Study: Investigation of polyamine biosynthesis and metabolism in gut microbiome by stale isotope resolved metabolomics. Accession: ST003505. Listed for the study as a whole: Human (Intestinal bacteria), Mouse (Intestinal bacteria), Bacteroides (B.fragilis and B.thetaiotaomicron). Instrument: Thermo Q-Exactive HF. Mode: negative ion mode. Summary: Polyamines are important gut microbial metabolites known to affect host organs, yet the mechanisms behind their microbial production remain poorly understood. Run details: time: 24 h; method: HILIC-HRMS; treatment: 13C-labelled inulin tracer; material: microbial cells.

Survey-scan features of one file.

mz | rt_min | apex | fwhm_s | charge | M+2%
242.0757 | 6.47 | 1.0e6 | 11 | 1 | -
117.0726 | 6.47 | 9.8e5 | 3 | - | -
91.0198 | 6.49 | 2.0e6 | 2 | - | -
128.0328 | 6.50 | 1.7e6 | 2 | - | -
101.0584 | 6.52 | 1.5e6 | 1 | - | -
128.0328 | 6.52 | 1.4e6 | 3 | - | -
68.9936 | 6.52 | 1.3e6 | 3 | 1 | -
117.0727 | 6.52 | 8.3e5 | 2 | - | -
144.0641 | 6.52 | 6.0e5 | 13 | - | -
115.0741 | 6.53 | 1.1e6 | 3 | - | -
65.0124 | 6.54 | 3.5e6 | 2 | - | -
61.9863 | 6.54 | 2.3e6 | 6 | - | -
59.0118 | 6.54 | 9.0e5 | 3 | 1 | 4
116.0693 | 6.56 | 2.2e7 | 13 | 1 | -
146.0434 | 6.56 | 1.6e7 | 33 | - | -
91.0197 | 6.56 | 2.6e6 | 11 | - | -
101.0584 | 6.56 | 2.2e6 | 4 | - | -
128.0328 | 6.56 | 2.0e6 | 6 | - | -
176.0449 | 6.56 | 1.9e6 | 17 | - | -
148.0501 | 6.56 | 1.9e6 | 8 | - | -
150.0567 | 6.56 | 1.8e6 | 10 | - | -
115.0740 | 6.56 | 1.7e6 | 6 | 1 | 64
171.1364 | 6.56 | 1.1e6 | 41 | - | -
59.0118 | 6.56 | 9.4e5 | 3 | - | -
121.0270 | 6.56 | 7.7e5 | 14 | - | -
114.0536 | 6.56 | 7.1e5 | 10 | - | -
93.0322 | 6.56 | 5.7e5 | 9 | - | -
212.0725 | 6.56 | 5.1e5 | 52 | 1 | -
149.0534 | 6.56 | 4.5e5 | 4 | - | -
65.0124 | 6.58 | 2.7e6 | 3 | - | -
148.0500 | 6.58 | 1.5e6 | 10 | - | -
144.0641 | 6.61 | 4.5e5 | 4 | - | -
65.0124 | 6.63 | 2.6e6 | 1 | - | -
68.9936 | 6.63 | 1.2e6 | 3 | - | -
164.0361 | 6.64 | 6.3e5 | 9 | - | -
114.0536 | 6.65 | 7.9e5 | 1 | - | -
65.0124 | 6.66 | 3.2e6 | 2 | - | -
61.9862 | 6.67 | 2.2e6 | 6 | 1 | -
101.0584 | 6.67 | 1.9e6 | 6 | - | -
115.0740 | 6.67 | 1.3e6 | 5 | - | -
164.0361 | 6.67 | 7.9e5 | 4 | - | -
93.0322 | 6.67 | 5.3e5 | 10 | - | -
65.0124 | 6.69 | 2.5e6 | 2 | - | -
165.0383 | 6.69 | 9.6e5 | 2 | - | -
150.0396 | 6.71 | 9.2e5 | 3 | - | -
121.0270 | 6.71 | 6.2e5 | 3 | - | -
130.0849 | 6.71 | 5.0e5 | 7 | - | -
68.9936 | 6.72 | 1.3e6 | 6 | - | -
128.0328 | 6.73 | 1.5e6 | 3 | - | -
165.0383 | 6.73 | 1.2e6 | 4 | - | -
164.0362 | 6.73 | 9.3e5 | 3 | - | -
61.9863 | 6.75 | 1.8e6 | 5 | - | -
101.0584 | 6.75 | 1.5e6 | 2 | - | -
68.9936 | 6.75 | 1.2e6 | 3 | - | -
150.0396 | 6.78 | 1.9e6 | 4 | - | -
61.9863 | 6.79 | 1.5e6 | 1 | - | -
68.9936 | 6.79 | 1.2e6 | 3 | - | -
96.9674 | 6.79 | 5.0e5 | 6 | - | -
114.0536 | 6.82 | 4.2e6 | 5 | - | -
101.0584 | 6.82 | 2.0e6 | 5 | - | -
65.0124 | 6.83 | 3.3e6 | 2 | 1 | -
150.0396 | 6.84 | 3.2e6 | 7 | - | -
128.0328 | 6.84 | 1.3e6 | 8 | - | -
164.0362 | 6.84 | 1.2e6 | 2 | - | -
165.0383 | 6.84 | 1.2e6 | 6 | - | -
59.0118 | 6.84 | 9.0e5 | 7 | - | -
87.0428 | 6.84 | 8.0e5 | 15 | 1 | 6
91.0197 | 6.84 | 3.3e6 | 2 | 1 | -
61.9862 | 6.84 | 2.7e6 | 2 | - | -
101.0584 | 6.84 | 2.2e6 | 3 | 1 | -
68.9936 | 6.84 | 1.7e6 | 4 | - | -
115.0740 | 6.84 | 1.5e6 | 12 | - | -
150.0568 | 6.84 | 1.5e6 | 13 | - | -
148.0501 | 6.84 | 1.3e6 | 25 | - | -
121.0270 | 6.84 | 6.7e5 | 18 | - | -
93.0322 | 6.84 | 6.7e5 | 6 | 1 | -
94.9782 | 6.84 | 6.6e5 | 3 | - | -
98.9645 | 6.84 | 4.6e5 | 10 | - | -
65.0124 | 6.86 | 2.6e6 | 1 | - | -
164.0361 | 6.88 | 1.1e6 | 2 | - | -
114.0536 | 6.89 | 8.0e6 | 7 | - | -
61.9863 | 6.90 | 1.2e6 | 3 | - | -
167.9944 | 6.91 | 1.3e6 | 2 | - | -
128.0328 | 6.91 | 1.3e6 | 3 | - | -
65.0124 | 6.94 | 2.7e6 | 4 | - | -
115.0740 | 6.94 | 1.5e6 | 6 | - | -
150.0396 | 6.94 | 1.2e6 | 3 | - | -
59.0118 | 6.94 | 7.5e5 | 5 | - | -
128.0330 | 6.97 | 1.0e6 | 3 | - | -
114.0536 | 6.98 | 1.2e7 | 3 | 1 | -
91.0197 | 6.98 | 3.5e6 | 3 | 1 | 3
65.0124 | 6.98 | 3.1e6 | 8 | - | -
61.9862 | 6.98 | 2.6e6 | 8 | 1 | -
101.0584 | 6.98 | 2.5e6 | 6 | - | -
96.9674 | 6.98 | 2.4e6 | 3 | - | -
68.9936 | 6.98 | 1.8e6 | 6 | - | -
164.0361 | 6.98 | 1.7e6 | 4 | - | -
165.0383 | 6.98 | 1.1e6 | 5 | - | -
59.0118 | 6.98 | 9.7e5 | 5 | - | -
93.0322 | 6.98 | 7.8e5 | 12 | - | -
